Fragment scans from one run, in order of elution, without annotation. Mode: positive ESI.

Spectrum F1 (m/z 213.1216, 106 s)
213.123;100 116.065;75 86.090;29 84.038;14 194.124;14 84.952;12 137.068;12 140.142;11 142.060;11 185.146;11 121.031;11 81.026;10 129.096;9 186.103;8 197.074;7

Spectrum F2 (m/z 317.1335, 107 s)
142.080;100 116.064;87 148.055;78 86.089;73 84.072;64 130.047;43 173.125;42 129.097;41 286.163;41 102.048;41 84.036;39 143.113;39 136.073;35 244.164;33 150.052;23 255.104;20 270.181;20 132.079;19 120.076;18 227.104;18 195.148;17 131.062;13 158.113;13 263.309;12 130.102;11 181.084;11 308.668;11 85.024;11

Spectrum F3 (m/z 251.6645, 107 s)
86.090;100 84.073;56 129.096;43 156.070;33 120.075;19 242.186;18 85.075;17 214.191;14 130.093;13 110.065;13 127.031;13 243.133;12 250.153;10 157.096;9 107.080;9 87.095;8 158.111;8 178.129;8 179.149;8 250.125;7 139.997;7 143.151;7 101.100;7 103.088;7 143.075;7 195.111;7 212.100;7 223.065;7

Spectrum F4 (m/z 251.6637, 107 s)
86.090;100 129.095;49 84.073;48 242.185;26 142.077;14 120.076;12 130.095;12 156.074;10 102.090;9 159.085;8 97.058;8 148.063;8 223.087;8 101.099;8 165.086;7 124.084;7 225.020;7 207.141;6 157.129;6 84.953;6 153.111;6 237.138;6 155.974;5 244.125;5 149.054;5 158.006;5 244.159;5 148.040;5

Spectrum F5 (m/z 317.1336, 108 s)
143.113;100 148.056;91 86.088;47 84.037;42 142.075;42 130.045;36 116.064;31 129.098;31 173.123;30 120.075;27 173.090;27 286.166;25 102.049;23 171.109;15 84.073;14 126.049;14 83.052;13 143.084;12 149.057;12 159.084;12 201.123;11 195.105;11 203.101;11 104.051;11 93.066;10 150.052;10 136.071;10 211.103;10

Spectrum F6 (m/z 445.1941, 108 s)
147.072;100 102.048;93 213.121;70 84.037;57 128.101;44 130.045;43 104.045;38 86.088;33 299.123;33 284.196;28 312.189;27 195.111;27 258.105;26 157.130;23 120.075;22 199.106;19 185.124;19 241.081;19 171.111;18 133.055;17 344.179;17 142.082;16 227.097;16 443.261;16 232.126;16 129.061;14 443.210;13 131.045;13

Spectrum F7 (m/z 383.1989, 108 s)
286.172;100 86.090;96 156.075;94 186.121;90 110.065;82 141.097;59 229.153;54 169.097;47 129.099;44 277.144;44 84.070;39 155.079;38 269.163;38 84.035;36 127.080;32 284.124;30 268.160;29 336.185;29 234.126;29 277.122;27 221.126;26 310.210;25 136.066;24 101.068;22 298.164;20 169.125;19 96.072;19 197.123;19

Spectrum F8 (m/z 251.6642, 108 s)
84.072;100 86.090;97 129.096;51 87.092;39 120.076;33 224.172;21 84.036;20 130.047;18 247.084;17 194.995;17 242.193;17 110.119;14 165.100;14 199.116;14 141.001;13 91.044;13 101.099;13 225.163;11 232.109;11 167.083;11 102.053;11 234.141;11 186.104;10 153.067;10 204.115;10 152.132;9 195.151;9 159.087;9

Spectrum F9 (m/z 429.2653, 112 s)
203.098;100 86.088;28 199.176;17 204.102;8 227.171;8 217.112;7 229.110;4

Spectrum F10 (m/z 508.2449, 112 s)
508.244;100 110.063;52 86.088;17 279.130;14 419.198;11 227.109;11 120.074;10 391.206;8 263.138;7 506.257;6 314.171;5 129.091;4 156.074;4 169.057;4 245.137;4 84.070;4 462.226;4 84.036;4 228.112;3 272.155;3 111.069;3 280.135;3 186.069;3 116.060;3 148.051;3 251.104;3 215.132;3 352.849;3

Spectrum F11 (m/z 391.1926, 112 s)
245.110;100 120.073;59 391.189;51 244.125;47 217.129;26 226.114;23 147.072;23 246.115;17 86.087;17 268.111;16 231.108;15 374.168;15 166.082;14 276.129;14 198.117;14 294.138;13 110.062;12 129.096;12 261.146;10 173.086;9 84.070;9 101.064;8 133.057;8 277.122;7 197.159;7 181.093;7 226.145;7 298.688;6

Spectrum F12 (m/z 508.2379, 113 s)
508.237;100 110.062;38 419.195;15 391.202;10 86.087;9 227.103;9 279.126;5 120.073;5 156.073;4 111.065;4 314.159;4 420.200;4 129.094;4 141.092;3 263.139;3 143.110;3 228.112;3 437.197;3 338.132;3 403.193;3 83.051;2 490.228;2 116.064;2 223.147;2 84.072;2 207.106;2 217.108;2 121.077;2

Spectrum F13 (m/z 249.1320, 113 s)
155.074;100 127.078;78 213.080;77 230.104;50 86.086;34 183.142;31 110.065;29 116.061;26 133.051;23 181.087;21 156.076;21 84.072;19 229.091;19 229.046;17 120.085;16 240.160;14 115.081;14 138.065;13 211.136;12 130.056;11 88.027;11 87.046;11 215.086;11 85.037;10 234.110;10 181.127;10 138.119;9 150.110;9

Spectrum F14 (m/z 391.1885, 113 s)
245.107;100 120.071;82 244.123;70 226.114;43 86.087;31 391.185;26 147.070;19 110.064;18 217.123;18 129.094;18 84.034;17 173.085;16 268.108;16 389.200;15 84.070;15 198.115;15 136.068;14 374.157;13 246.103;11 201.115;11 277.110;11 276.124;10 294.139;10 130.056;10 148.056;10 245.063;10 116.064;9 130.041;8

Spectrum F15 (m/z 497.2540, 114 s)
230.103;100 155.072;14 497.254;11 127.076;11 231.106;10 268.154;5 240.160;4

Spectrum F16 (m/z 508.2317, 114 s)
508.233;100 110.061;37 227.104;12 419.189;10 391.194;8 86.086;5 437.189;4 490.225;3 420.191;3 111.063;3 120.071;3 279.124;2 169.086;2 93.033;2 156.067;2 228.104;2

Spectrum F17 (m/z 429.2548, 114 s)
203.093;100 86.086;21 199.170;13 204.092;8 217.107;6 227.168;5

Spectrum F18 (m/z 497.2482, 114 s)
230.101;100 155.070;14 497.247;11 231.104;10 127.076;9 268.152;5 240.158;4

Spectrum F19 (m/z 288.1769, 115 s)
129.091;100 86.085;76 143.106;50 157.085;39 120.069;31 171.103;22 116.060;19 130.093;13 175.099;13 84.032;13 117.060;13 144.111;10 245.117;10 87.089;9 172.102;9 158.089;8 132.093;7 231.157;6 118.076;6 84.069;5 195.101;5 217.113;4

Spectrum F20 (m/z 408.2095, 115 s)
213.111;100 129.091;18 116.060;12 217.107;8 201.111;7 171.138;7 84.069;6 199.130;5 229.105;4

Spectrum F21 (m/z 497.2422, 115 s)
230.098;100 155.068;13 497.242;11 127.074;10 231.101;10 268.148;5 240.155;5

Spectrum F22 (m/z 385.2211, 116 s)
286.158;100 385.220;58 197.115;31 86.084;23 211.130;19 183.135;18 169.120;17 189.109;12 310.190;11 287.157;9 186.108;8 110.056;8 363.156;7 363.656;4

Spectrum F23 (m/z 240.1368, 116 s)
86.083;100 110.058;82 166.049;46 234.106;30 223.137;28 116.059;23 235.108;21 197.112;20 229.141;19 127.074;13 178.123;11 156.064;10 178.102;9 193.020;8 84.031;8 225.108;7 186.012;7 199.163;7 218.131;7 125.052;7 111.068;7 138.056;7 176.004;7 167.060;6 155.070;6 82.040;6 121.051;6 225.144;6

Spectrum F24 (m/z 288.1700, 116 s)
86.083;100 129.088;41 175.091;19 171.096;18 143.104;13 157.081;11 118.074;9 288.171;9 120.067;8 87.087;6 116.057;5 132.087;4

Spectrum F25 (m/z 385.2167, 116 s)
286.155;100 385.217;67 197.112;36 183.133;27 169.117;21 287.156;18 189.107;14 110.057;14 86.082;14 310.190;13 211.127;12 363.152;10 186.107;6 101.057;6 198.117;6

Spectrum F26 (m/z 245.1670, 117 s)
86.083;100 130.037;26 120.066;22 217.114;17 245.165;11 84.029;10 132.088;9 195.094;9 87.087;9 198.110;8 98.045;8 129.085;6 228.081;6 159.089;5 172.096;5 175.102;5 204.031;4

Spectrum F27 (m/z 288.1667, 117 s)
86.082;100 171.095;23 175.089;22 129.086;15 118.071;8 288.166;8 143.101;7 157.081;6 87.086;5

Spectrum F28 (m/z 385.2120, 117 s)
286.150;100 385.211;63 197.109;39 169.115;22 183.131;20 110.056;16 86.082;16 189.105;16 211.123;14 310.186;12 363.147;12 287.155;11 315.123;7 266.101;6 101.055;5 155.076;5 217.097;5 259.113;4

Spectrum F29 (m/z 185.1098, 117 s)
185.110;100 86.082;39 157.116;19 140.090;11 112.097;7 114.077;3 128.041;2 122.083;2 87.083;2

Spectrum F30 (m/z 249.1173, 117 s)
155.064;100 127.071;61 213.067;48 156.066;19 86.083;17 240.147;16 169.102;16 214.069;14 115.074;12 183.131;11 84.065;10 230.093;9 87.042;9 193.006;7 216.131;7 130.048;6 110.054;6 223.127;6 116.014;5 133.039;5 175.084;5 83.044;5 87.082;5 128.079;5 154.083;5 227.150;5 128.973;5 150.044;5

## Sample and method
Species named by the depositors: Homo sapiens
MS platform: maXis
Medium: tryptic soy broth
Material: culture supernatant
Method: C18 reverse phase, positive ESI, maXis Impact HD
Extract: SPE, 100% methanol elution
Setting: aerobic
Strain: Staphylococcus epidermidis BCM0060
Project: HMP cultures full set
